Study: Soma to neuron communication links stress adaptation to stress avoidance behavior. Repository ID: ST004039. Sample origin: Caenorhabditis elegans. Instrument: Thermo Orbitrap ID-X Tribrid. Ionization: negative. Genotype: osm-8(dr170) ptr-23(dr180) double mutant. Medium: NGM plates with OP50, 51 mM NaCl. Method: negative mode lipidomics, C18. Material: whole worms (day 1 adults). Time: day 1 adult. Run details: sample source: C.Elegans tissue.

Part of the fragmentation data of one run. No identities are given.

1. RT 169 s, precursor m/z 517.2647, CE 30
61.988 100
59.014 59
400.091 44
225.008 43

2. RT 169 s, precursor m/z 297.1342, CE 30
121.029 100
73.038 70

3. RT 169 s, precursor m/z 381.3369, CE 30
381.340 100
59.014 82
299.257 25
85.078 15
217.003 15
97.884 13
119.862 13
74.038 12

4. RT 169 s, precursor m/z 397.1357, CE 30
225.007 100
121.914 12
349.315 11
183.088 10

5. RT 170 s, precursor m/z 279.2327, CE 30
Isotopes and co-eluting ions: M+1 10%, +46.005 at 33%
279.233 100
96.110 11
76.603 11
60.442 9

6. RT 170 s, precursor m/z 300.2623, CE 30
300.262 100
217.072 90
285.135 54
59.014 36
181.848 8

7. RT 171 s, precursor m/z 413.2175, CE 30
59.014 100
379.323 42
87.009 36
393.756 32
80.045 31
387.099 29

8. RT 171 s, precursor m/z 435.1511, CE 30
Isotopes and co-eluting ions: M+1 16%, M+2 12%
435.152 100
59.014 9
419.120 4
351.057 3
257.936 1

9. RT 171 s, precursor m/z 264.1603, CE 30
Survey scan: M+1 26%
264.160 100
89.307 7
157.788 7
52.824 6
186.857 6

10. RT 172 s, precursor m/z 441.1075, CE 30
425.077 100
396.300 78
397.301 47
59.014 24
357.013 22
180.844 21
389.103 19
293.072 18

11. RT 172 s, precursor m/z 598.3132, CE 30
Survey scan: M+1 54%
598.315 100
513.247 58
145.051 54
87.008 40
541.246 34
377.159 25
127.041 24

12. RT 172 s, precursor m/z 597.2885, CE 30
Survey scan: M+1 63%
115.032 100
438.451 96
356.842 84
63.983 80

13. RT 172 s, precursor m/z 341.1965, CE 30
59.014 100
310.070 67
129.022 66
84.086 56

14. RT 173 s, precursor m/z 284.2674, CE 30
284.267 100
60.523 13
59.014 12
68.716 11

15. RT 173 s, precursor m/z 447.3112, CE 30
87.009 100
145.051 78
59.014 55
139.076 34
73.030 31
205.260 27

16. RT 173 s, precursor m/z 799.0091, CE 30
120.603 100
90.665 93
313.849 90
102.300 89
137.603 89

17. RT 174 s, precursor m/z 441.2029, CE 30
441.205 100
425.076 16
59.014 7
396.302 6
397.304 4
101.893 3
213.770 3
362.193 3

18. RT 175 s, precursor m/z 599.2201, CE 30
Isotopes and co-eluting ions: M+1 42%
145.051 100
87.009 66
297.243 44
127.041 19
141.002 15
504.168 15
380.719 14

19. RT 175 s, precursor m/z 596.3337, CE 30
596.332 100
276.161 49
304.130 25
526.830 24
84.060 22

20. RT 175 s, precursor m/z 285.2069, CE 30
285.209 100
59.014 66
182.102 22
103.074 21
254.886 20
226.979 20
173.068 19

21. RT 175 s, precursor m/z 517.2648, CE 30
59.014 100
61.988 94
215.094 45
99.046 33
75.043 33
183.895 32

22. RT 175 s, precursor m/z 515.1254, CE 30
225.007 100
293.072 88
213.150 48
59.014 44
61.988 29
68.882 22
308.711 20

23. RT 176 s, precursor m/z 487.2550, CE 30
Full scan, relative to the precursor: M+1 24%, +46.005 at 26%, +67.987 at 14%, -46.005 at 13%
177.095 100
63.963 29
59.014 22
427.056 13
418.918 11
54.914 9

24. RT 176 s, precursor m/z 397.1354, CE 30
225.007 100
59.014 10
353.156 7
345.971 6
58.023 6

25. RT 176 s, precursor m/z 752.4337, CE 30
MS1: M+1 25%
678.397 100
281.250 93
506.325 71
159.067 48
185.082 44
267.233 43
563.294 41
145.051 37
153.056 35
82.052 34
202.007 34
109.065 33
180.822 29

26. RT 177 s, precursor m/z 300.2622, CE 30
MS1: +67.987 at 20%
217.072 100
285.135 66
300.264 22
59.014 10
87.008 6
102.867 5
66.082 4
227.200 4
82.988 4
109.109 4

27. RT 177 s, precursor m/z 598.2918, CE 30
87.008 100
72.513 66

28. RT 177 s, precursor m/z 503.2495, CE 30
306.252 100
59.014 91
201.078 75
97.066 69
305.250 49
205.091 42

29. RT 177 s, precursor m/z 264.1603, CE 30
264.160 100
54.743 5
95.747 5

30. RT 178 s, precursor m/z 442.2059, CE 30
442.207 100
121.030 10
59.014 8
426.076 8
158.797 6
369.381 5
227.772 5

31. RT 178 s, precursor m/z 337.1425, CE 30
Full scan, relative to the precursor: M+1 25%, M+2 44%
255.196 100
63.636 98
67.289 94
81.564 94
122.315 94
246.570 93
63.832 92
75.616 87
257.513 86
81.366 84

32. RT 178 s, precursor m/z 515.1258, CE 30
61.988 100
213.149 63
87.940 46
159.115 45
276.041 43
55.906 35
190.975 35

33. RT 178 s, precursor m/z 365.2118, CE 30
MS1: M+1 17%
365.211 100
359.653 9
196.589 8
68.224 8
195.752 8
82.931 8
75.721 8

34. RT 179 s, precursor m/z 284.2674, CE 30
284.267 100
59.014 17
90.886 11
196.956 10
87.008 9

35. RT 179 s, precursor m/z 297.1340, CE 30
82.889 100

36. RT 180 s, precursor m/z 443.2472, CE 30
59.014 100
427.214 64
359.157 41
113.058 39
87.009 33

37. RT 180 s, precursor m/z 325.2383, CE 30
325.237 100
135.991 38
191.048 35
57.899 33

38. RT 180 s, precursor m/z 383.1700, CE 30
61.988 100
281.105 83

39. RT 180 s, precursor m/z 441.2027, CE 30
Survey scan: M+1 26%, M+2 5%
441.204 100
59.014 4
397.303 3
396.301 2
57.914 1

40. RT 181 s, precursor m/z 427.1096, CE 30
367.088 100
59.014 92
420.777 15
256.969 14

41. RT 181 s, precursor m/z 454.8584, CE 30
78.919 100
59.014 90
61.988 55
437.365 26
94.944 24
59.932 23
59.928 22

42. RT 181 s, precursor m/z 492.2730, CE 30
59.014 100
268.238 78
57.035 54
87.065 43

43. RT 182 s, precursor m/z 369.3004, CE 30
369.305 100
59.014 27
351.293 18
87.009 14
139.075 13
214.941 13

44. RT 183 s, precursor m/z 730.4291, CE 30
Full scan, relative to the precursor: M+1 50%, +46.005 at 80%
281.248 100
209.081 59
305.251 52
645.872 43
150.966 41
423.318 41

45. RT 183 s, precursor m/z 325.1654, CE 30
256.721 100
133.009 79
172.072 72

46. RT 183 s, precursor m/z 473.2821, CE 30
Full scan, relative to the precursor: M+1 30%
473.283 100
59.014 3
87.009 1
143.071 1

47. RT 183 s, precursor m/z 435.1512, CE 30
59.014 100
435.152 59
419.119 4

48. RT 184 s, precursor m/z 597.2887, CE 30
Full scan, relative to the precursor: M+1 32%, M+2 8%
153.995 100
578.036 90
85.944 81
350.873 78

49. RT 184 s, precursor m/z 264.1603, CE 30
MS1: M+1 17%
264.160 100
72.094 6
248.021 6
161.843 5

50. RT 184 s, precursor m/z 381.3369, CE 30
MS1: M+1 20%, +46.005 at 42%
381.340 100
217.003 10
94.985 9
208.662 8
72.136 7
132.533 7
63.107 7
71.177 7

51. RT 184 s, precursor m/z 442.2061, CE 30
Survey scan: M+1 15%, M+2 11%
442.208 100
419.910 7

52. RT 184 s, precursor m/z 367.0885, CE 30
367.089 100
351.059 21
219.986 14
121.163 13
127.985 12

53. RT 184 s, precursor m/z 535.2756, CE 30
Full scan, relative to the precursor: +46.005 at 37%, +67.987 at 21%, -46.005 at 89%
281.249 100
96.747 21
288.579 19
108.593 18
215.580 18
146.548 18
102.207 17
264.513 17
138.054 16
59.694 16
104.034 15
64.182 15

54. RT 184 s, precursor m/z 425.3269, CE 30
150.989 100
425.329 83
365.164 47
59.014 30
185.239 20
92.867 20
231.152 20
222.079 20
204.226 19
77.091 19

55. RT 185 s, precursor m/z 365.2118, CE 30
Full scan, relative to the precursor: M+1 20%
365.212 100
150.989 29
59.014 4
273.278 4
81.058 4
60.952 3
99.943 3

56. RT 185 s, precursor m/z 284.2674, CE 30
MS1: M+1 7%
284.267 100
59.014 18
267.198 9

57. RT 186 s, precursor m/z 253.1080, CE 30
209.154 100
213.863 26
59.014 21

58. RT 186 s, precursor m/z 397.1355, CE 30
225.008 100
328.171 33
59.014 33
93.102 30
236.253 30
339.292 30
121.144 29

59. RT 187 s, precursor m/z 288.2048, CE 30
59.014 100
227.973 17
203.973 8
170.798 4

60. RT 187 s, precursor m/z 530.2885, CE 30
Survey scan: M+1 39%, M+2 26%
305.249 100
61.988 43
277.735 26
377.191 26
465.993 22

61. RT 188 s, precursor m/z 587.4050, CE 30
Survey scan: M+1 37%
288.293 100
513.367 29
381.279 11
72.785 10

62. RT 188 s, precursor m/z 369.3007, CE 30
369.304 100
59.014 30
349.377 15
186.090 14

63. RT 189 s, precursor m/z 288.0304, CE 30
59.014 100
227.974 18
203.974 9
173.981 4

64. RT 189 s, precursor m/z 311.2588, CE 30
311.260 100
206.879 17
53.012 17

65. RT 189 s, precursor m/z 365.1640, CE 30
150.989 100
126.002 12
116.188 11
141.520 11
100.560 11
51.743 10
158.318 10

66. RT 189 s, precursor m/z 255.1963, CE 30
255.197 100
57.088 6

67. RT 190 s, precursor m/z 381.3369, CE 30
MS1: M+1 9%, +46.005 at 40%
381.340 100
159.085 42
91.022 14
217.004 14
56.038 7

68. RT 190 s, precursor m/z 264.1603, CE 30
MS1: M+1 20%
264.160 100
177.884 12
198.151 10
220.059 10

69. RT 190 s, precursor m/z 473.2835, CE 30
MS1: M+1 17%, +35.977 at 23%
473.281 100
59.014 18
87.009 7
255.952 4
207.088 4

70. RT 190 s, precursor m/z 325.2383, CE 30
325.235 100
63.863 45
55.806 39

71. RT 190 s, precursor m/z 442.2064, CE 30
442.206 100
207.234 14
98.133 14
59.014 14
80.872 13
339.130 12
60.933 12
216.042 12

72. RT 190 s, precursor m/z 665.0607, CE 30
115.040 100
281.247 57
101.024 54
267.233 44
616.727 40
492.302 40
602.263 35
123.964 33
287.030 32
74.094 32

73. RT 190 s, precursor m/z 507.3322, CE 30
282.253 100
281.250 48
145.051 35
61.988 25
59.014 23
157.022 20
206.797 19

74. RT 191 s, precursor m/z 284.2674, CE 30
284.267 100
97.426 10
103.155 8

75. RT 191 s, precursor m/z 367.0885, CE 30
367.089 100
351.060 19
124.110 6

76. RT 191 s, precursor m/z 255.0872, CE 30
87.009 100

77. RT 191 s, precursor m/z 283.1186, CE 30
83.050 100
283.118 74

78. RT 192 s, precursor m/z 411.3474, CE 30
59.014 100
52.000 29
165.969 29
63.018 28

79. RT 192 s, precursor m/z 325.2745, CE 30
325.278 100
233.207 24
281.249 22
68.913 21

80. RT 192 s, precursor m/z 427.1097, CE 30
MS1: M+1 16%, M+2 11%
59.014 100
367.089 98
137.079 6
219.781 6

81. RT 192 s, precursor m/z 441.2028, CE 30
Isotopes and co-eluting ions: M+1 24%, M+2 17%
441.204 100
59.014 7

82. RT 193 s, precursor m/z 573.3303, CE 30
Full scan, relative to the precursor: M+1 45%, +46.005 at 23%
281.248 100
288.292 74
513.369 26
152.995 13
114.056 11
224.069 10
98.008 9
241.999 8
68.080 8

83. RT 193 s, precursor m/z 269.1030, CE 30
265.928 100

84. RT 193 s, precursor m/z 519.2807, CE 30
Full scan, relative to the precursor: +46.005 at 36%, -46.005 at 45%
59.014 100
99.045 64
73.874 52
66.313 50
153.529 48
66.143 46
67.584 46
150.394 45
107.269 44
141.637 44

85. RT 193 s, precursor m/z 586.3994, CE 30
288.292 100
513.369 52
287.286 23
512.362 13
224.069 12

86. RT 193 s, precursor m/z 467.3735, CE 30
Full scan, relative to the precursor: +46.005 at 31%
467.379 100
109.059 20
59.014 18
170.921 15
358.223 15
276.209 15
76.112 15

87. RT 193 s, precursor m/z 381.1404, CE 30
159.085 100
91.022 52
236.737 15
74.982 13
63.969 13

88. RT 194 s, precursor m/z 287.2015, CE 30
59.014 100
287.199 10
99.045 8
227.974 8
85.038 6

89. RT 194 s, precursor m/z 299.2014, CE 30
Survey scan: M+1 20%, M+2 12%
299.202 100
217.003 4
59.014 3
87.009 3
113.061 2
143.072 2

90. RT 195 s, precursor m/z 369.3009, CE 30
59.014 100
141.093 56
302.138 54

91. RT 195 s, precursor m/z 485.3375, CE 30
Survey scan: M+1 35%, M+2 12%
288.292 100
59.014 8
289.297 5
485.338 5
288.251 3
